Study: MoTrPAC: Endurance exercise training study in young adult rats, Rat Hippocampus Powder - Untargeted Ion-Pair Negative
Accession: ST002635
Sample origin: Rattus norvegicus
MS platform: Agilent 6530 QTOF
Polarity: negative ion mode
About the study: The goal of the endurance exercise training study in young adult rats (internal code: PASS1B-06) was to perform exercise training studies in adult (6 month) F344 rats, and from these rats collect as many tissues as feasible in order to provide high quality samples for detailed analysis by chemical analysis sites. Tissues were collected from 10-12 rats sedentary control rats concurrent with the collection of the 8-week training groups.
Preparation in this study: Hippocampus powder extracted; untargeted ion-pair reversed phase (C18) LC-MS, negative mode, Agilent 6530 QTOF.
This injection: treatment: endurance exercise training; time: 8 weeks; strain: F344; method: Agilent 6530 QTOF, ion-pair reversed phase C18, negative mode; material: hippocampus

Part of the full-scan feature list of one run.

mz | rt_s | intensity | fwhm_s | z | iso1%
553.994 | 870 | 1.2e3 | 10 | - | -
996.720 | 871 | 4.6e3 | 7 | - | -
1040.019 | 871 | 2.8e3 | 10 | - | -
401.887 | 871 | 2.7e3 | 27 | - | -
1192.032 | 871 | 2.2e3 | 17 | - | -
570.315 | 871 | 1.7e3 | 24 | - | -
1095.022 | 871 | 1.7e3 | 13 | - | -
1178.034 | 871 | 1.7e3 | 11 | - | -
1039.000 | 871 | 1.6e3 | 5 | - | -
498.286 | 871 | 1.5e3 | 7 | - | -
545.275 | 871 | 1.5e3 | 13 | - | -
826.768 | 872 | 4.0e3 | 10 | - | -
1038.011 | 872 | 2.6e3 | 13 | - | -
1076.015 | 872 | 1.9e3 | 25 | - | -
512.299 | 872 | 1.8e3 | 7 | - | -
1156.037 | 872 | 1.8e3 | 16 | - | -
905.997 | 872 | 1.7e3 | 9 | 1 | 48
316.915 | 872 | 1.5e3 | 7 | - | -
1056.032 | 872 | 1.5e3 | 5 | - | -
709.262 | 872 | 1.4e3 | 6 | 1 | 45
1197.015 | 872 | 1.3e3 | 10 | - | -
919.000 | 872 | 1.2e3 | 11 | - | -
1122.025 | 873 | 2.1e3 | 15 | 1 | 87
1188.031 | 873 | 1.9e3 | 12 | 1 | 53
886.025 | 873 | 1.8e3 | 7 | - | -
948.016 | 873 | 1.2e3 | 13 | - | -
112.984 | 874 | 1.8e3 | 39 | - | -
998.029 | 874 | 1.5e3 | 13 | - | -
1072.043 | 874 | 1.5e3 | 12 | - | -
1183.034 | 874 | 1.3e3 | 5 | - | -
1182.058 | 874 | 1.3e3 | 7 | - | -
1036.025 | 874 | 1.3e3 | 6 | - | -
1193.055 | 874 | 1.3e3 | 6 | - | -
962.030 | 874 | 1.1e3 | 11 | - | -
389.309 | 875 | 4.4e3 | 14 | - | -
489.365 | 875 | 2.5e3 | 14 | - | -
911.764 | 875 | 2.4e3 | 3 | - | -
561.357 | 875 | 1.6e3 | 13 | - | -
1070.033 | 875 | 1.6e3 | 10 | - | -
1052.030 | 875 | 1.4e3 | 16 | - | -
